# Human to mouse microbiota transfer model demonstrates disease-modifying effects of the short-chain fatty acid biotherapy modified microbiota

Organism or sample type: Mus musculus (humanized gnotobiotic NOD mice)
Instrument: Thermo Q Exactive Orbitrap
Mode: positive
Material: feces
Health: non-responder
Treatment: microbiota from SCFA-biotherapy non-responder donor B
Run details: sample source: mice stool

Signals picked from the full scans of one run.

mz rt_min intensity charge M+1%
284.1351 11.18 1.8e6 - -
227.0532 11.18 1.5e6 - -
231.0861 11.18 1.4e6 - -
300.1057 11.18 1.4e6 - -
392.1660 11.18 1.3e6 - -
202.1080 11.19 4.8e6 - -
176.1286 11.19 2.2e6 - -
278.1500 11.19 1.7e6 - -
236.1282 11.22 2.2e6 - -
261.1167 11.22 1.5e6 - -
396.1287 11.22 1.1e6 - -
204.0331 11.24 4.7e6 - -
256.1299 11.24 2.8e6 - -
118.0784 11.24 1.9e6 - -
265.1551 11.24 1.6e6 - -
487.1933 11.24 1.3e6 - -
190.0715 11.24 1.1e6 - -
155.0536 11.24 1.1e6 - -
195.1134 11.25 2.3e6 - -
241.1175 11.25 2.1e6 - -
322.1882 11.25 2.0e6 - -
112.0508 11.25 1.6e6 - -
358.1492 11.25 1.5e6 - -
188.1033 11.25 1.5e6 - -
632.3619 11.25 1.3e6 - -
268.0424 11.25 1.1e6 - -
243.0979 11.27 1.3e6 - -
369.1651 11.27 1.3e6 - -
343.1977 11.27 1.1e6 - -
368.1546 11.28 2.3e6 - -
341.1704 11.28 1.7e6 - -
468.1716 11.28 1.1e6 - -
191.1033 11.30 4.4e6 - -
158.0928 11.30 2.3e6 - -
274.1277 11.30 1.8e6 - -
280.1654 11.30 1.3e6 - -
255.1075 11.30 1.3e6 - -
390.1376 11.30 1.2e6 - -
264.0868 11.30 1.1e6 - -
288.0880 11.31 1.4e6 - -
119.0553 11.31 1.3e6 - -
291.1072 11.31 1.3e6 - -
333.1556 11.31 1.3e6 - -
397.1625 11.31 1.1e6 - -
271.1289 11.34 4.2e6 - -
152.0544 11.34 3.8e6 - -
284.1121 11.34 3.1e6 - -
267.1096 11.34 1.9e6 - -
353.1712 11.34 1.4e6 - -
309.1080 11.34 1.3e6 - -
409.1730 11.34 1.1e6 - -
259.0798 11.36 3.3e6 - -
253.1188 11.36 3.0e6 - -
201.0750 11.36 2.4e6 - -
257.1246 11.36 2.2e6 - -
331.1007 11.36 2.1e6 - -
296.0742 11.36 1.9e6 - -
307.1026 11.36 1.5e6 - -
526.7790 11.36 1.4e6 - -
565.7672 11.36 1.3e6 - -
138.0491 11.36 1.1e6 - -
294.1815 11.36 1.1e6 - -
380.1556 11.37 4.1e6 - -
357.1646 11.37 2.5e6 1 32
104.0530 11.37 2.5e6 - -
359.2407 11.37 1.6e6 - -
447.7440 11.37 1.6e6 - -
375.2241 11.37 1.4e6 - -
353.1339 11.37 1.1e6 - -
277.1185 11.39 3.8e6 - -
314.1720 11.39 2.9e6 - -
198.0877 11.39 2.4e6 - -
261.1811 11.39 1.3e6 - -
382.1622 11.39 1.3e6 - -
151.0623 11.41 4.3e6 - -
344.0921 11.41 1.9e6 - -
273.1570 11.41 1.6e6 - -
356.7091 11.41 1.3e6 - -
352.1597 11.41 1.1e6 - -
331.2344 11.42 2.8e6 - -
431.1772 11.44 1.9e6 - -
182.1028 11.44 1.6e6 - -
317.1346 11.44 1.4e6 - -
372.1882 11.44 1.2e6 - -
341.1323 11.44 1.1e6 - -
434.1658 11.45 4.3e6 - -
127.0391 11.45 2.6e6 - -
186.0879 11.45 2.6e6 - -
157.0612 11.45 1.7e6 - -
263.0894 11.45 1.6e6 - -
251.1396 11.47 1.5e6 - -
249.1241 11.47 1.4e6 - -
305.1348 11.47 1.4e6 - -
543.2726 11.47 1.1e6 - -
454.1934 11.48 2.1e6 - -
415.1738 11.48 1.1e6 - -
206.0665 11.50 4.4e6 - -
224.0922 11.50 3.0e6 - -
316.6848 11.50 2.7e6 - -
177.0763 11.50 1.7e6 - -
286.1416 11.50 1.5e6 - -
450.1612 11.50 1.1e6 - -
217.0690 11.51 4.8e6 - -
174.0767 11.51 4.6e6 - -
391.1883 11.51 3.3e6 1 23
188.0562 11.51 2.6e6 - -
223.0929 11.51 1.8e6 - -
355.1630 11.51 1.7e6 - -
228.0484 11.51 1.5e6 - -
276.1440 11.53 4.3e6 - -
180.0773 11.53 2.5e6 - -
231.1343 11.53 1.6e6 - -
283.1282 11.54 2.8e6 - -
371.1596 11.54 2.1e6 - -
313.1382 11.56 1.9e6 - -
320.1633 11.56 1.7e6 - -
262.0926 11.56 1.1e6 - -
197.0540 11.57 3.1e6 - -
240.0981 11.57 2.1e6 - -
344.1676 11.57 2.0e6 - -
188.0712 11.59 5.6e6 - -
158.0452 11.59 3.5e6 - -
293.1135 11.59 2.9e6 - -
295.1656 11.59 1.7e6 - -
349.1606 11.59 1.6e6 - -
362.1437 11.60 2.3e6 - -
315.1179 11.60 2.2e6 - -
385.1722 11.60 1.5e6 - -
371.1822 11.60 1.4e6 - -
243.1344 11.60 1.4e6 - -
418.1969 11.60 1.3e6 - -
373.1601 11.60 1.3e6 - -
173.0562 11.60 1.2e6 - -
197.0927 11.62 2.1e6 - -
329.0847 11.64 3.7e6 - -
332.1314 11.64 2.0e6 - -
265.6565 11.64 1.9e6 - -
255.0971 11.64 1.8e6 - -
303.1196 11.64 1.8e6 - -
130.0502 11.65 5.5e6 - -
207.0870 11.65 1.1e6 - -
176.1287 11.67 2.2e6 - -
140.0822 11.67 2.2e6 - -
240.1232 11.67 2.1e6 - -
211.1065 11.67 2.0e6 - -
346.1805 11.67 1.6e6 - -
148.0972 11.68 4.7e6 - -
281.1864 11.68 1.8e6 - -
225.0873 11.68 1.6e6 - -
233.1133 11.68 1.5e6 - -
290.0873 11.68 1.4e6 - -
155.0544 11.68 1.1e6 - -
251.1031 11.70 5.6e6 - -
252.1083 11.70 2.2e6 - -
195.1135 11.70 1.8e6 - -
248.0593 11.71 3.0e6 - -
414.2025 11.71 2.6e6 - -
457.1815 11.71 2.5e6 - -
337.1611 11.71 2.2e6 - -
177.0875 11.71 2.2e6 - -
381.1872 11.71 1.5e6 - -
311.1543 11.71 1.4e6 - -
499.2038 11.71 1.3e6 - -
431.1680 11.71 1.2e6 - -
200.0926 11.71 1.2e6 - -
331.1290 11.73 1.7e6 - -
254.1142 11.73 1.5e6 - -
336.1288 11.73 1.2e6 - -
340.1519 11.74 1.1e6 - -
379.1982 11.76 2.9e6 - -
184.1085 11.76 2.5e6 - -
127.0505 11.77 4.2e6 - -
214.1083 11.77 1.9e6 - -
418.2298 11.77 1.8e6 - -
473.2837 11.79 3.7e6 1 30
314.1445 11.79 1.6e6 - -
434.2271 11.79 1.4e6 - -
213.0874 11.79 1.3e6 - -
326.1238 11.79 1.2e6 - -
346.1112 11.80 4.0e6 - -
456.1479 11.80 1.3e6 - -
247.1293 11.82 5.7e6 - -
306.1190 11.82 5.1e6 - -
227.1143 11.82 2.6e6 - -
237.1457 11.82 2.2e6 - -
341.1332 11.82 1.3e6 - -
351.1764 11.83 2.0e6 - -
294.1076 11.83 1.3e6 - -
206.0451 11.85 1.9e6 - -
245.1613 11.85 1.1e6 - -
319.1503 11.87 3.0e6 - -
229.1188 11.87 1.6e6 - -
112.0507 11.88 3.1e6 - -
279.1082 11.88 2.5e6 - -
266.0761 11.88 2.0e6 - -
230.1392 11.88 1.9e6 - -
202.1192 11.88 1.8e6 - -
298.1291 11.88 1.2e6 - -
228.0984 11.90 4.6e6 - -
331.1620 11.90 4.0e6 - -
355.1486 11.90 3.0e6 - -
146.0815 11.90 1.8e6 - -
220.0820 11.90 1.5e6 - -
301.1388 11.90 1.2e6 - -
216.0872 11.91 5.4e6 - -
347.1241 11.91 4.3e6 1 32
222.0547 11.93 1.8e6 - -
417.1896 11.93 1.5e6 - -
227.0644 11.93 1.5e6 - -
264.1448 11.93 1.4e6 - -
208.6351 11.93 1.3e6 - -
348.1772 11.93 1.1e6 - -
344.1327 11.94 5.4e6 1 19
281.1503 11.94 4.5e6 1 18
313.1527 11.94 2.8e6 - -
402.2461 11.94 1.5e6 - -
258.1336 11.96 3.1e6 - -
315.0885 11.96 2.5e6 - -
336.0670 11.96 1.4e6 - -
257.1132 11.97 2.6e6 - -
238.0715 11.99 3.7e6 - -
273.1072 11.99 3.3e6 - -
276.0710 11.99 1.1e6 - -
154.0502 12.02 3.2e6 - -
427.1832 12.02 2.6e6 - -
144.0770 12.02 2.3e6 - -
416.2621 12.02 1.6e6 - -
218.1390 12.02 1.5e6 - -
209.1394 12.02 1.4e6 - -
332.1932 12.02 1.4e6 - -
254.0888 12.03 5.8e6 - -
211.0719 12.03 4.8e6 - -
356.1195 12.03 4.2e6 - -
217.1551 12.03 3.1e6 - -
300.1204 12.03 1.3e6 - -
386.1489 12.03 1.1e6 - -
476.7471 12.05 1.7e6 - -
234.0437 12.05 1.5e6 - -
285.0544 12.06 1.6e6 - -
304.1375 12.08 3.9e6 - -
313.1762 12.08 1.2e6 - -
168.0660 12.09 3.7e6 - -
187.0719 12.09 3.2e6 - -
260.1973 12.11 3.8e6 - -
213.1239 12.11 2.7e6 - -
222.0877 12.11 1.1e6 - -
646.2984 12.12 1.8e6 1 47
164.0459 12.12 1.4e6 - -
502.2922 12.12 1.2e6 - -
301.1517 12.12 1.1e6 - -
159.0768 12.12 1.1e6 - -
323.6530 12.14 4.4e6 2 29
363.1405 12.14 3.2e6 - -
345.2248 12.14 1.2e6 - -
287.1604 12.15 1.7e6 - -
338.1450 12.17 1.8e6 - -
235.1084 12.17 1.6e6 - -
401.1670 12.17 1.4e6 - -
428.1789 12.17 1.3e6 - -
306.1551 12.17 1.3e6 - -
296.1133 12.17 1.2e6 - -
380.1825 12.17 1.2e6 - -
379.2077 12.17 1.2e6 - -
172.1085 12.18 5.4e6 - -
196.0611 12.18 3.8e6 - -
204.1237 12.18 3.7e6 - -
204.0983 12.18 1.8e6 - -
374.0410 12.18 1.6e6 - -
228.0331 12.18 1.3e6 - -
412.1732 12.18 1.2e6 - -
173.0426 12.20 2.5e6 - -
254.1237 12.20 1.1e6 - -
147.0767 12.22 1.6e6 - -
497.7583 12.22 1.5e6 - -
194.1030 12.22 1.3e6 - -
415.1715 12.22 1.1e6 - -
203.1032 12.23 4.4e6 - -
276.1083 12.23 3.0e6 - -
271.1410 12.23 1.9e6 - -
341.1468 12.23 1.9e6 - -
343.1444 12.23 1.3e6 - -
404.1661 12.23 1.3e6 - -
328.1034 12.23 1.2e6 - -
286.1419 12.25 1.7e6 - -
374.2400 12.26 3.8e6 - -
397.1354 12.26 2.1e6 - -
254.1503 12.28 3.5e6 - -
203.1396 12.28 2.7e6 - -
231.0976 12.28 1.4e6 - -
432.2466 12.28 1.1e6 - -
447.1590 12.29 1.6e6 - -
442.1928 12.29 1.6e6 - -
371.1931 12.29 1.2e6 - -
348.1415 12.29 1.2e6 - -
233.0638 12.31 3.2e6 - -
289.1531 12.31 2.6e6 - -
214.1192 12.31 2.1e6 - -
425.1773 12.31 2.1e6 - -
355.1623 12.31 1.1e6 - -
498.2594 12.31 1.1e6 - -
241.1299 12.32 3.8e6 - -
280.1047 12.32 3.3e6 - -
389.2594 12.32 1.2e6 - -
493.1735 12.32 1.1e6 - -
162.0765 12.34 5.9e6 - -
194.6321 12.34 2.5e6 - -
291.1192 12.34 1.7e6 - -
409.1821 12.35 3.2e6 - -
439.1920 12.35 2.2e6 - -
371.1438 12.35 2.2e6 - -
345.1299 12.35 1.8e6 - -
367.1713 12.35 1.2e6 - -
340.1630 12.37 2.7e6 1 27
461.1748 12.37 1.8e6 - -
535.0835 12.37 1.8e6 - -
225.1241 12.37 1.1e6 - -
168.0695 12.37 1.1e6 - -
258.0972 12.38 4.1e6 1 17
407.1050 12.38 2.1e6 - -
530.1278 12.38 1.5e6 - -
339.1163 12.38 1.2e6 - -
224.1286 12.40 1.8e6 - -
203.0749 12.40 1.3e6 - -
372.1428 12.40 1.3e6 - -
317.0848 12.41 1.5e6 - -
328.1394 12.43 3.4e6 - -
247.1405 12.43 2.7e6 - -
262.0924 12.43 1.4e6 - -
375.2369 12.43 1.3e6 - -
118.0777 12.43 1.3e6 - -
230.0641 12.43 1.2e6 - -
193.0901 12.44 4.4e6 - -
513.1013 12.44 3.5e6 - -
211.1062 12.44 3.3e6 - -
232.1296 12.44 3.2e6 - -
148.0971 12.44 3.0e6 - -
357.1792 12.44 2.8e6 - -
234.1342 12.44 2.6e6 - -
152.0570 12.44 2.4e6 - -
413.1548 12.44 2.3e6 - -
247.0798 12.44 1.7e6 - -
425.2401 12.44 1.2e6 - -
358.1734 12.44 1.1e6 - -
317.1347 12.46 1.2e6 - -
299.1216 12.47 5.5e6 - -
216.1235 12.49 3.1e6 - -
403.1831 12.49 3.1e6 - -
304.1026 12.49 2.4e6 - -
201.0876 12.49 2.1e6 - -
345.1650 12.49 1.7e6 - -
193.5919 12.49 1.2e6 - -
344.0951 12.49 1.2e6 - -
302.1220 12.49 1.2e6 - -
258.1336 12.50 4.7e6 - -
238.0925 12.50 2.1e6 - -
220.0822 12.50 1.2e6 - -
253.1550 12.50 1.1e6 - -
240.1234 12.52 4.6e6 - -
214.0715 12.52 2.9e6 - -
271.1017 12.52 2.3e6 - -
370.1113 12.52 2.0e6 - -
131.0818 12.52 1.5e6 - -
343.1629 12.53 3.9e6 - -
318.1670 12.53 1.3e6 - -
267.1343 12.53 1.3e6 - -
295.0920 12.53 1.1e6 - -
255.1342 12.55 4.6e6 - -
341.1340 12.55 1.7e6 - -
362.1441 12.55 1.4e6 - -
316.1008 12.56 4.4e6 - -
307.0921 12.56 1.7e6 - -
323.1606 12.56 1.2e6 - -
187.0585 12.56 1.1e6 - -
245.0637 12.58 6.1e6 - -
116.0776 12.58 2.9e6 - -
348.1268 12.58 1.8e6 - -
191.1113 12.58 1.2e6 - -
116.0622 12.59 3.7e6 - -
367.1500 12.59 2.2e6 - -
116.0574 12.61 3.0e6 - -
162.0553 12.61 2.9e6 - -
116.0817 12.61 2.2e6 - -
224.0556 12.61 2.0e6 - -
167.0819 12.61 1.4e6 - -
427.2450 12.61 1.2e6 - -
411.0571 12.62 4.7e6 - -
246.0375 12.62 2.0e6 - -
433.0393 12.62 1.9e6 - -
381.1652 12.62 1.7e6 - -
380.1822 12.62 1.6e6 - -
200.1763 12.62 1.5e6 - -
260.0752 12.62 1.4e6 - -
361.2086 12.62 1.2e6 - -
366.1306 12.62 1.1e6 - -
158.1180 12.62 1.1e6 - -
176.1285 12.64 4.6e6 - -
302.1363 12.64 4.0e6 - -
244.1295 12.64 3.5e6 - -
219.1342 12.64 3.0e6 - -
171.0962 12.64 2.8e6 - -
